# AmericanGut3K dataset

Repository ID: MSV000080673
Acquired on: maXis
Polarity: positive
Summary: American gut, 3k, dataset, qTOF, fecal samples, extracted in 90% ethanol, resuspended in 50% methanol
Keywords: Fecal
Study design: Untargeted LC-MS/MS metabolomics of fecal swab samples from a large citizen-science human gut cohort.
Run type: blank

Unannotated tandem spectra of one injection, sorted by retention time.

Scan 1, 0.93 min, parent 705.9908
• [82.9424, 76]
• [177.0558, 80]
• [290.0188, 92]
• [393.9805, 87]
• [434.2316, 80]
• [539.0211, 73]
• [602.0097, 80]
• [644.0174, 999]
• [645.0211, 170]
• [705.9825, 273]

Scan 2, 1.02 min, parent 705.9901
• [288.9679, 78]
• [453.4501, 94]
• [474.7923, 117]
• [594.9000, 88]
• [602.0276, 172]
• [604.0471, 91]
• [620.0032, 86]
• [644.0090, 999]
• [645.0036, 211]
• [645.9932, 104]

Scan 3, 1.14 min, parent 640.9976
• [83.0229, 364]
• [83.0737, 343]
• [195.9743, 354]
• [289.9517, 468]
• [334.0055, 302]
• [426.6631, 302]
• [446.9843, 281]
• [574.8080, 291]
• [602.0292, 999]
• [602.4626, 364]

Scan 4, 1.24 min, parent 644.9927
• [205.0489, 156]
• [245.9280, 149]
• [291.9995, 224]
• [322.8647, 197]
• [489.8030, 156]
• [513.7471, 156]
• [596.9701, 156]
• [602.0248, 170]
• [641.0111, 149]
• [645.0017, 999]

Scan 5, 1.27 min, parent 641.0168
• [165.9427, 599]
• [254.9280, 688]
• [254.9965, 533]
• [348.9437, 688]
• [493.8707, 622]
• [562.0068, 755]
• [577.9644, 622]
• [600.6282, 622]
• [602.0217, 999]
• [622.0043, 688]

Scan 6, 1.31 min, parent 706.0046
• [86.0947, 117]
• [252.9934, 91]
• [282.9527, 101]
• [531.9918, 151]
• [602.0170, 101]
• [622.0242, 123]
• [643.9370, 132]
• [644.0079, 999]
• [645.0149, 233]
• [646.0206, 104]

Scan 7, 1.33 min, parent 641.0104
• [83.0255, 196]
• [238.9767, 238]
• [247.9291, 189]
• [256.1561, 189]
• [326.1575, 224]
• [410.8584, 175]
• [532.8063, 175]
• [599.9526, 210]
• [603.0378, 196]
• [641.0021, 999]

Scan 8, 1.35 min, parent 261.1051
• [133.0664, 666]
• [150.9998, 908]
• [166.8604, 545]
• [166.9800, 787]
• [219.1152, 999]
• [221.9716, 878]
• [245.0724, 636]
• [250.0879, 696]

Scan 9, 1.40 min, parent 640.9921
• [273.9064, 756]
• [372.9500, 783]
• [380.9025, 702]
• [394.9547, 675]
• [424.7353, 729]
• [490.9324, 810]
• [503.1792, 918]
• [527.0731, 702]
• [574.8596, 783]
• [602.0257, 999]

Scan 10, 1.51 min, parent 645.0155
• [126.1013, 890]
• [263.8939, 478]
• [321.2131, 521]
• [440.7610, 608]
• [493.8795, 999]
• [519.0102, 651]
• [542.0018, 695]
• [599.0239, 500]
• [618.0449, 543]
• [641.5222, 651]

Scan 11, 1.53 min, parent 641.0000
• [261.0979, 326]
• [300.9232, 326]
• [311.9522, 315]
• [355.1172, 273]
• [357.0361, 410]
• [359.1014, 294]
• [519.0479, 294]
• [524.0591, 305]
• [602.0239, 694]
• [641.0051, 999]

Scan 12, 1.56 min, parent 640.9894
• [164.0824, 442]
• [219.0719, 475]
• [245.1414, 491]
• [325.1685, 541]
• [337.2061, 475]
• [358.0043, 475]
• [437.9798, 835]
• [439.0442, 737]
• [461.4662, 557]
• [602.0169, 999]

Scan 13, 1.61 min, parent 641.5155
• [168.9719, 220]
• [236.9177, 248]
• [301.1371, 248]
• [309.9540, 241]
• [353.9665, 283]
• [361.8741, 213]
• [373.2246, 241]
• [541.9310, 198]
• [602.0259, 999]
• [613.5311, 376]

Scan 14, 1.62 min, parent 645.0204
• [223.9739, 276]
• [308.2719, 372]
• [314.0908, 340]
• [415.9778, 361]
• [443.1552, 276]
• [548.8128, 276]
• [558.7503, 308]
• [574.9012, 329]
• [602.0175, 531]
• [645.0129, 999]

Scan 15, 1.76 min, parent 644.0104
• [341.8778, 39]
• [350.9570, 38]
• [363.2498, 43]
• [484.5651, 61]
• [530.9572, 39]
• [534.0749, 36]
• [538.8514, 42]
• [602.0389, 62]
• [641.0062, 172]
• [644.0076, 999]

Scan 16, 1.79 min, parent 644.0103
• [247.9346, 53]
• [254.9235, 46]
• [290.9379, 67]
• [421.0589, 45]
• [562.6429, 93]
• [598.2078, 62]
• [604.0286, 51]
• [640.9897, 165]
• [641.4999, 101]
• [644.0104, 999]

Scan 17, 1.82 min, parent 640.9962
• [294.7889, 293]
• [308.9936, 233]
• [363.9804, 225]
• [377.0444, 210]
• [405.8842, 285]
• [478.0121, 285]
• [575.0303, 323]
• [582.2893, 210]
• [602.0142, 999]
• [618.8016, 210]

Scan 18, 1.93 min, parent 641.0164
• [183.9673, 513]
• [286.9402, 472]
• [329.1604, 361]
• [404.8935, 319]
• [500.0152, 472]
• [521.9973, 333]
• [538.9954, 458]
• [552.7843, 347]
• [582.0204, 638]
• [602.0194, 999]

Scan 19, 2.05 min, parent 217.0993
• [86.0981, 913]
• [107.0581, 742]
• [112.9923, 856]
• [125.0919, 913]
• [132.1000, 913]
• [135.0377, 999]
• [157.0318, 885]
• [174.1394, 742]
• [211.0157, 485]

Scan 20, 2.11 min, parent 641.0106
• [336.9703, 807]
• [340.9266, 692]
• [351.0544, 500]
• [393.9688, 596]
• [439.2285, 634]
• [493.8004, 634]
• [582.0076, 749]
• [584.2284, 711]
• [602.0320, 999]
• [637.9639, 692]

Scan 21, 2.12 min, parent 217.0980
• [155.0633, 320]
• [156.1140, 584]
• [172.9555, 415]
• [173.0780, 999]
• [174.0788, 377]
• [175.0812, 377]

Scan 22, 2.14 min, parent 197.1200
• [115.9597, 134]
• [134.0843, 91]
• [134.9539, 94]
• [151.1166, 84]
• [153.0936, 94]
• [160.1333, 94]
• [162.0872, 84]
• [179.1173, 94]
• [180.1094, 106]
• [197.1179, 999]

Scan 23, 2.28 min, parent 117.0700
• [115.0562, 539]
• [117.0717, 999]

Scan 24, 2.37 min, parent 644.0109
• [393.9559, 84]
• [447.9575, 76]
• [537.0765, 87]
• [566.2715, 92]
• [582.0179, 117]
• [601.4911, 79]
• [635.2607, 102]
• [640.9793, 181]
• [641.0090, 235]
• [644.0138, 999]

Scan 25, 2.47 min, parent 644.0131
• [235.0087, 54]
• [289.9398, 65]
• [346.9413, 47]
• [371.2367, 64]
• [422.9973, 80]
• [522.1056, 50]
• [535.7317, 50]
• [550.6280, 55]
• [641.0102, 218]
• [644.0128, 999]

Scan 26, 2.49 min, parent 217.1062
• [85.0817, 98]
• [131.0905, 110]
• [138.0995, 95]
• [192.9613, 60]
• [217.1070, 999]

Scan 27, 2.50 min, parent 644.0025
• [248.9809, 94]
• [322.8275, 94]
• [363.2413, 114]
• [411.9679, 117]
• [440.8461, 100]
• [457.3351, 107]
• [486.3320, 100]
• [602.0337, 150]
• [641.5020, 94]
• [644.0098, 999]

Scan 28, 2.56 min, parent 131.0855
• [84.0831, 111]
• [86.0963, 365]
• [91.0555, 77]
• [97.0087, 88]
• [115.0702, 120]
• [116.0588, 74]
• [122.0201, 77]
• [126.9972, 134]
• [131.0859, 999]

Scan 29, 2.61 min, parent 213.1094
• [121.1006, 67]
• [125.9883, 90]
• [143.9901, 64]
• [147.1158, 67]
• [172.1716, 75]
• [195.1194, 197]
• [197.1218, 61]
• [213.1109, 999]

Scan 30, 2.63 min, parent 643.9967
• [163.0535, 461]
• [173.1322, 492]
• [196.8697, 446]
• [272.9775, 476]
• [341.0433, 553]
• [373.9607, 461]
• [377.0028, 492]
• [545.1105, 446]
• [547.3176, 507]
• [641.0106, 999]

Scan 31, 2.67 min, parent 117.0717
• [113.0457, 325]
• [115.0572, 999]
• [117.0694, 963]

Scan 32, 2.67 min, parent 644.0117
• [83.0017, 120]
• [292.9493, 100]
• [328.9090, 137]
• [428.8635, 87]
• [505.0947, 98]
• [530.4186, 98]
• [560.4206, 95]
• [593.4741, 112]
• [640.9998, 137]
• [644.0129, 999]

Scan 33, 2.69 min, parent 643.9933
• [337.2010, 221]
• [450.8352, 183]
• [453.4628, 253]
• [501.2258, 246]
• [534.4960, 196]
• [591.7289, 209]
• [597.4132, 183]
• [602.0117, 404]
• [637.9274, 209]
• [640.9979, 999]

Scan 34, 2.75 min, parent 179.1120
• [95.9729, 999]
• [119.0504, 552]
• [154.9384, 815]
• [155.9757, 447]
• [172.9377, 578]

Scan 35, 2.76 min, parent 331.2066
• [159.0050, 93]
• [164.0623, 110]
• [169.9481, 96]
• [171.0147, 150]
• [185.1539, 108]
• [212.1633, 85]
• [227.1938, 82]
• [281.7459, 122]
• [329.1336, 79]
• [331.2089, 999]

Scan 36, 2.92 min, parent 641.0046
• [269.9384, 599]
• [292.8407, 527]
• [361.0051, 472]
• [366.9729, 490]
• [435.9551, 545]
• [521.0108, 545]
• [560.3525, 472]
• [602.0228, 490]
• [621.1147, 454]
• [641.0038, 999]

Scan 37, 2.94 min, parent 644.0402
• [158.0273, 388]
• [259.1255, 364]
• [349.0023, 446]
• [393.1018, 411]
• [492.4616, 411]
• [499.1758, 576]
• [567.0456, 364]
• [602.0192, 999]
• [617.9930, 482]
• [641.0032, 541]

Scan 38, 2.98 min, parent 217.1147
• [135.0959, 713]
• [145.0658, 799]
• [146.9960, 999]
• [151.0733, 656]
• [189.1646, 599]
• [193.0027, 856]

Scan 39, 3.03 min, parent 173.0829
• [103.0591, 76]
• [104.0078, 72]
• [128.1108, 76]
• [129.0724, 105]
• [143.9928, 64]
• [149.9376, 122]
• [150.0152, 160]
• [151.0184, 83]
• [152.0434, 64]
• [173.0804, 999]

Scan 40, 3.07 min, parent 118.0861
• [115.0515, 44]
• [118.0872, 999]

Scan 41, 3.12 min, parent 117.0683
• [75.0570, 62]
• [91.0557, 67]
• [115.0511, 162]
• [117.0682, 999]

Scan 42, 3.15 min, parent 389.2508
• [132.9697, 37]
• [159.9973, 42]
• [173.0013, 40]
• [287.9831, 38]
• [329.0554, 42]
• [332.8559, 39]
• [338.7325, 40]
• [365.9926, 41]
• [366.7068, 39]
• [389.2542, 999]

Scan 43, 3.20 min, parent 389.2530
• [89.0596, 47]
• [136.9746, 42]
• [288.8313, 48]
• [316.9691, 42]
• [347.0424, 47]
• [368.9863, 45]
• [378.4657, 41]
• [379.0108, 42]
• [387.2318, 137]
• [389.2498, 999]

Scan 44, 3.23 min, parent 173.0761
• [90.9039, 53]
• [132.0019, 155]
• [134.0091, 81]
• [137.1328, 84]
• [149.9412, 208]
• [150.0172, 245]
• [151.0167, 78]
• [155.1445, 68]
• [167.9538, 102]
• [173.0774, 999]

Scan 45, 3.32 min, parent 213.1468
• [84.9588, 69]
• [89.0596, 105]
• [125.0186, 129]
• [133.0862, 117]
• [138.9270, 93]
• [161.0095, 96]
• [162.0086, 135]
• [179.1056, 69]
• [195.1286, 87]
• [213.1472, 999]

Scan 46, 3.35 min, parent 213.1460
• [83.0224, 73]
• [89.0660, 101]
• [157.1001, 71]
• [162.0087, 54]
• [170.9130, 54]
• [195.1091, 106]
• [195.1279, 210]
• [196.1234, 60]
• [210.1276, 87]
• [213.1457, 999]

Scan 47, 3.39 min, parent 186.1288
• [75.0264, 185]
• [89.0445, 91]
• [109.1017, 81]
• [127.0932, 206]
• [128.0638, 81]
• [145.1055, 143]
• [163.1161, 999]
• [164.1238, 214]
• [181.1257, 167]
• [186.1310, 146]

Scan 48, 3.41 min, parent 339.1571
• [214.0655, 64]
• [246.8967, 64]
• [249.0431, 76]
• [261.0002, 95]
• [262.8742, 78]
• [274.1258, 104]
• [297.0434, 84]
• [313.1959, 115]
• [337.2392, 73]
• [339.1557, 999]

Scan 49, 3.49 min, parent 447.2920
• [80.9452, 47]
• [117.9965, 38]
• [236.9925, 42]
• [273.1643, 41]
• [284.9287, 58]
• [389.0923, 50]
• [392.1891, 44]
• [405.2092, 42]
• [411.0197, 42]
• [447.2943, 999]

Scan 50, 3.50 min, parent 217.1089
• [80.9525, 104]
• [121.0858, 55]
• [135.9244, 43]
• [150.9401, 55]
• [178.0587, 74]
• [192.9715, 90]
• [200.1255, 88]
• [209.0419, 62]
• [217.1049, 999]

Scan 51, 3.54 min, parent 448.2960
• [101.0040, 78]
• [186.9644, 69]
• [189.0483, 92]
• [213.0348, 78]
• [288.8815, 75]
• [328.1082, 75]
• [338.2101, 72]
• [344.1879, 72]
• [400.2199, 78]
• [448.2951, 999]

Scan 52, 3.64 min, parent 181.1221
• [100.9763, 70]
• [107.0859, 126]
• [109.1042, 64]
• [113.9641, 83]
• [135.1228, 70]
• [136.1181, 62]
• [140.9947, 60]
• [147.0567, 73]
• [163.1152, 171]
• [181.1242, 999]

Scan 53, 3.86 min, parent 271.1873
• [152.9504, 131]
• [159.0431, 98]
• [189.0907, 69]
• [210.8528, 82]
• [230.9427, 69]
• [249.0853, 95]
• [266.9770, 91]
• [271.1877, 999]

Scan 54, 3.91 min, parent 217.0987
• [79.0528, 999]
• [91.0556, 999]
• [202.0386, 593]

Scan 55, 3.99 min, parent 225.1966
• [136.1241, 92]
• [143.1222, 164]
• [159.9658, 82]
• [165.9791, 131]
• [168.9875, 82]
• [184.9554, 82]
• [191.0593, 112]
• [207.1379, 105]
• [207.2040, 105]
• [225.1974, 999]

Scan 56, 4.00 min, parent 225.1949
• [100.1035, 92]
• [100.1157, 77]
• [101.1156, 68]
• [119.0511, 68]
• [125.9627, 68]
• [143.1165, 121]
• [147.1180, 68]
• [195.9839, 60]
• [209.1404, 81]
• [225.1983, 999]

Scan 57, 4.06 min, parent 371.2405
• [228.9778, 109]
• [268.7969, 129]
• [270.9232, 125]
• [285.9420, 105]
• [297.9914, 125]
• [329.2026, 158]
• [339.0033, 214]
• [347.9972, 181]
• [348.9922, 112]
• [371.2437, 999]

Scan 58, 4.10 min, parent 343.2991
• [119.0167, 98]
• [121.1015, 95]
• [133.0831, 83]
• [240.2341, 999]
• [241.2402, 216]
• [273.9366, 86]
• [289.2026, 86]
• [327.1980, 174]
• [341.2710, 213]
• [343.2987, 148]

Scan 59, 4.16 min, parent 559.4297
• [117.0903, 999]
• [175.1354, 242]
• [229.0470, 128]
• [233.1736, 180]
• [250.2385, 141]
• [302.8949, 145]
• [309.2286, 163]
• [450.9658, 141]
• [518.9447, 172]
• [541.3900, 392]

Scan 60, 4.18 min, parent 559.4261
• [117.0906, 999]
• [175.1380, 749]
• [233.1756, 456]
• [308.9363, 187]
• [434.8135, 212]
• [451.1548, 206]
• [451.4011, 281]
• [541.3997, 631]
• [542.4030, 250]
• [552.1078, 219]

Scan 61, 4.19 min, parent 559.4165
• [117.0888, 949]
• [142.0870, 241]
• [175.1399, 250]
• [176.1388, 266]
• [197.0360, 275]
• [367.2521, 258]
• [495.1549, 333]
• [517.9072, 291]
• [541.3849, 999]
• [559.4241, 399]

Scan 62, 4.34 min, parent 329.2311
• [90.0567, 411]
• [98.9855, 999]
• [133.0900, 341]
• [157.0951, 352]
• [162.9208, 341]
• [174.9909, 376]
• [193.0853, 411]
• [225.0959, 376]
• [308.0037, 376]
• [312.2590, 470]

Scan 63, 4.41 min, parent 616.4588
• [245.9380, 999]
• [246.9221, 507]
• [247.9330, 425]
• [265.9458, 360]
• [267.9429, 333]
• [269.9408, 502]
• [287.9481, 629]
• [331.9491, 368]
• [475.9951, 529]
• [540.0108, 753]

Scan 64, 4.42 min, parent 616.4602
• [243.9406, 724]
• [245.9381, 879]
• [247.9327, 745]
• [269.9355, 537]
• [289.9434, 837]
• [331.9525, 999]
• [351.9622, 541]
• [393.9701, 770]
• [413.9796, 566]
• [455.9839, 479]

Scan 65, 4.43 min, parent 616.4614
• [243.9439, 873]
• [244.9241, 541]
• [246.9203, 775]
• [269.9370, 728]
• [274.9328, 579]
• [393.9694, 546]
• [475.9953, 570]
• [540.0016, 999]
• [558.0200, 602]
• [616.4609, 691]

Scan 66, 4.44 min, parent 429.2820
• [155.1133, 117]
• [191.9681, 103]
• [216.0523, 95]
• [225.0284, 98]
• [256.8159, 87]
• [258.9126, 100]
• [285.0731, 87]
• [370.0530, 100]
• [427.3285, 114]
• [429.2806, 999]

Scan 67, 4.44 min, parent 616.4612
• [117.0926, 555]
• [175.1327, 568]
• [245.9401, 785]
• [246.9220, 441]
• [247.9366, 451]
• [269.9337, 575]
• [393.9743, 551]
• [558.0237, 661]
• [599.4372, 451]
• [616.4631, 999]

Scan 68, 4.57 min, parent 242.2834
• [84.9589, 688]
• [116.9658, 377]
• [127.1098, 711]
• [133.9830, 377]
• [180.9859, 711]
• [198.9893, 999]
• [235.0458, 466]

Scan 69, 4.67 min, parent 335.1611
• [133.0889, 59]
• [135.1090, 45]
• [227.1925, 75]
• [228.1974, 39]
• [231.1485, 66]
• [240.0888, 43]
• [250.8892, 39]
• [332.1454, 43]
• [333.1414, 63]
• [335.1643, 999]

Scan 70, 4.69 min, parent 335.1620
• [79.0565, 106]
• [202.8837, 85]
• [222.0475, 82]
• [257.1425, 80]
• [264.9639, 68]
• [273.9900, 109]
• [277.0500, 80]
• [294.8607, 68]
• [333.2015, 68]
• [335.1622, 999]

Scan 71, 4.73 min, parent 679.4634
• [115.0736, 36]
• [178.0873, 27]
• [218.9528, 30]
• [313.2347, 34]
• [321.0216, 28]
• [364.1645, 27]
• [545.1345, 29]
• [573.4891, 31]
• [676.5163, 57]
• [679.4628, 999]

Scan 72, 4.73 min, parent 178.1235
• [157.1028, 74]
• [166.6092, 91]
• [171.9733, 68]
• [178.1243, 999]

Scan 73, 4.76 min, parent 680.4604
• [121.0996, 66]
• [139.0806, 79]
• [389.2427, 76]
• [404.1489, 74]
• [425.6691, 63]
• [452.7358, 63]
• [569.4050, 59]
• [669.3865, 57]
• [678.2418, 90]
• [680.4628, 999]

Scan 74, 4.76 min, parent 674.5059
• [117.0918, 222]
• [120.0982, 87]
• [175.1326, 255]
• [345.0388, 90]
• [490.8125, 96]
• [524.3813, 92]
• [628.9790, 69]
• [657.4827, 291]
• [658.4918, 110]
• [674.5089, 999]

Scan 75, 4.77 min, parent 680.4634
• [175.1412, 35]
• [179.0161, 34]
• [235.8232, 31]
• [246.9187, 34]
• [256.2624, 34]
• [283.2289, 31]
• [611.2319, 40]
• [657.5524, 39]
• [677.4300, 36]
• [680.4647, 999]

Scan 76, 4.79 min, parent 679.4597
• [175.1337, 26]
• [176.1392, 24]
• [209.0151, 24]
• [241.7968, 26]
• [280.0786, 33]
• [540.7501, 27]
• [641.0123, 26]
• [651.9203, 31]
• [676.5114, 54]
• [679.4649, 999]

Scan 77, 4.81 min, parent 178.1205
• [91.0528, 75]
• [116.0030, 55]
• [119.0512, 350]
• [119.9613, 50]
• [154.9879, 75]
• [155.1040, 129]
• [172.9496, 70]
• [178.1237, 999]

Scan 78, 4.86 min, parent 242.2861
• [97.0648, 60]
• [157.0651, 58]
• [183.1743, 58]
• [226.1818, 51]
• [242.2830, 999]

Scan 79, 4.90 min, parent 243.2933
• [85.0999, 999]
• [143.1448, 467]
• [157.0990, 765]
• [168.8649, 786]
• [172.0750, 659]
• [233.7854, 765]

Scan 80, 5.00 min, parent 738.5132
• [150.0563, 253]
• [172.8809, 178]
• [223.0662, 233]
• [262.2017, 342]
• [327.2021, 267]
• [375.0729, 219]
• [403.0261, 198]
• [413.9983, 219]
• [723.8762, 212]
• [738.5087, 999]

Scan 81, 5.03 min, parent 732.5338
• [117.0927, 712]
• [173.1164, 138]
• [263.2069, 121]
• [302.0216, 121]
• [342.1727, 154]
• [495.1037, 121]
• [601.1907, 129]
• [648.7362, 113]
• [716.5300, 352]
• [732.5447, 999]

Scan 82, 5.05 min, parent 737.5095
• [142.0102, 28]
• [147.0772, 24]
• [159.0809, 34]
• [374.7752, 38]
• [473.2102, 29]
• [498.8279, 28]
• [565.1462, 24]
• [642.5610, 25]
• [688.1937, 33]
• [737.4990, 999]

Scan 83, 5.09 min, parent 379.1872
• [131.0896, 99]
• [165.9353, 91]
• [314.9895, 79]
• [339.2320, 104]
• [343.2359, 86]
• [347.1349, 96]
• [366.9973, 74]
• [376.8159, 76]
• [377.1404, 76]
• [379.1844, 999]

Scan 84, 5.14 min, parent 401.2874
• [127.9245, 89]
• [133.9669, 237]
• [141.0626, 95]
• [235.0635, 72]
• [237.0735, 85]
• [286.0772, 79]
• [311.9435, 122]
• [314.8284, 79]
• [359.2574, 99]
• [401.2876, 999]

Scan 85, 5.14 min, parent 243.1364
• [85.0998, 129]
• [132.0542, 154]
• [149.0953, 104]
• [151.1473, 119]
• [170.9567, 109]
• [178.1156, 174]
• [189.0545, 159]
• [241.1032, 139]
• [243.1344, 999]

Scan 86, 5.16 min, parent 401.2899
• [85.1012, 91]
• [188.9678, 83]
• [189.9719, 78]
• [197.1004, 91]
• [239.0239, 86]
• [356.9920, 109]
• [366.9981, 88]
• [367.2363, 75]
• [377.0093, 146]
• [401.2851, 999]

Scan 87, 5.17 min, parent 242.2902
• [83.0844, 799]
• [85.1014, 999]
• [128.0621, 732]
• [139.1456, 599]
• [167.0854, 377]
• [167.1182, 910]
• [215.0865, 644]
• [225.1836, 466]
• [225.2808, 555]
• [227.1425, 755]

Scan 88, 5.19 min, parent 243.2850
• [141.1681, 139]
• [233.1422, 114]
• [243.2872, 999]

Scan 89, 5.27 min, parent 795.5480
• [189.0146, 81]
• [328.0504, 108]
• [373.7946, 84]
• [535.1851, 81]
• [607.0370, 101]
• [701.7219, 87]
• [746.2819, 94]
• [751.0236, 84]
• [792.5801, 114]
• [795.5521, 999]

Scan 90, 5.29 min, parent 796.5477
• [241.0349, 192]
• [303.0578, 165]
• [349.2603, 154]
• [369.2311, 170]
• [519.9872, 165]
• [570.9486, 165]
• [619.1968, 192]
• [718.0139, 159]
• [792.5978, 170]
• [796.5518, 999]

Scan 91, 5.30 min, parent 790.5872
• [117.0901, 76]
• [173.1181, 70]
• [175.1344, 146]
• [176.1373, 79]
• [388.7678, 107]
• [395.0610, 115]
• [577.6943, 79]
• [754.0082, 90]
• [774.5520, 123]
• [790.5967, 999]

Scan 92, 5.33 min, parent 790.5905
• [175.1290, 156]
• [233.1757, 213]
• [267.1625, 115]
• [291.2059, 89]
• [380.2440, 118]
• [550.1612, 102]
• [745.3407, 118]
• [767.1497, 105]
• [773.5547, 137]
• [790.5851, 999]

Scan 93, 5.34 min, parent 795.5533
• [159.1342, 42]
• [234.8336, 53]
• [358.9552, 42]
• [415.2380, 62]
• [487.2994, 53]
• [539.1002, 60]
• [636.8561, 42]
• [664.0613, 49]
• [748.9505, 42]
• [795.5474, 999]

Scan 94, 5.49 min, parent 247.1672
• [124.0867, 999]
• [125.0939, 62]
• [137.9658, 72]
• [186.9308, 67]
• [188.9643, 59]
• [205.0948, 67]
• [206.1416, 54]
• [208.1490, 100]
• [231.0151, 72]
• [247.1642, 218]

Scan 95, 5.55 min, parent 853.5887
• [256.1342, 92]
• [262.0023, 92]
• [406.8813, 75]
• [421.2203, 92]
• [536.2939, 114]
• [539.2913, 109]
• [589.1165, 98]
• [667.4110, 78]
• [849.6503, 240]
• [853.5875, 999]

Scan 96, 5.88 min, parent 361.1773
• [129.0401, 76]
• [163.0280, 41]
• [163.0591, 56]
• [220.9367, 56]
• [239.1275, 48]
• [298.3546, 89]
• [301.0341, 48]
• [335.2868, 93]
• [338.2054, 119]
• [361.1792, 999]

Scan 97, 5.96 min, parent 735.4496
• [99.0813, 118]
• [187.1060, 84]
• [197.1179, 92]
• [221.0037, 73]
• [323.2516, 79]
• [331.2278, 113]
• [392.2962, 121]
• [527.3588, 92]
• [587.8032, 73]
• [735.4529, 999]

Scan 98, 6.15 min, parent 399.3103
• [100.9991, 72]
• [115.9571, 106]
• [133.9741, 100]
• [138.9094, 81]
• [185.9861, 75]
• [188.9090, 88]
• [274.0966, 100]
• [339.1732, 85]
• [343.8631, 122]
• [399.3087, 999]

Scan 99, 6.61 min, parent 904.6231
• [87.0438, 391]
• [270.1842, 83]
• [272.1710, 81]
• [284.0061, 86]
• [378.8342, 97]
• [395.0301, 104]
• [753.8903, 78]
• [786.9719, 83]
• [863.5682, 76]
• [904.6238, 999]

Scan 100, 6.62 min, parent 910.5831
• [164.9257, 115]
• [184.8887, 111]
• [278.0468, 111]
• [345.0095, 153]
• [492.3257, 107]
• [516.3076, 145]
• [522.6812, 130]
• [864.5803, 191]
• [906.6241, 142]
• [910.5812, 999]
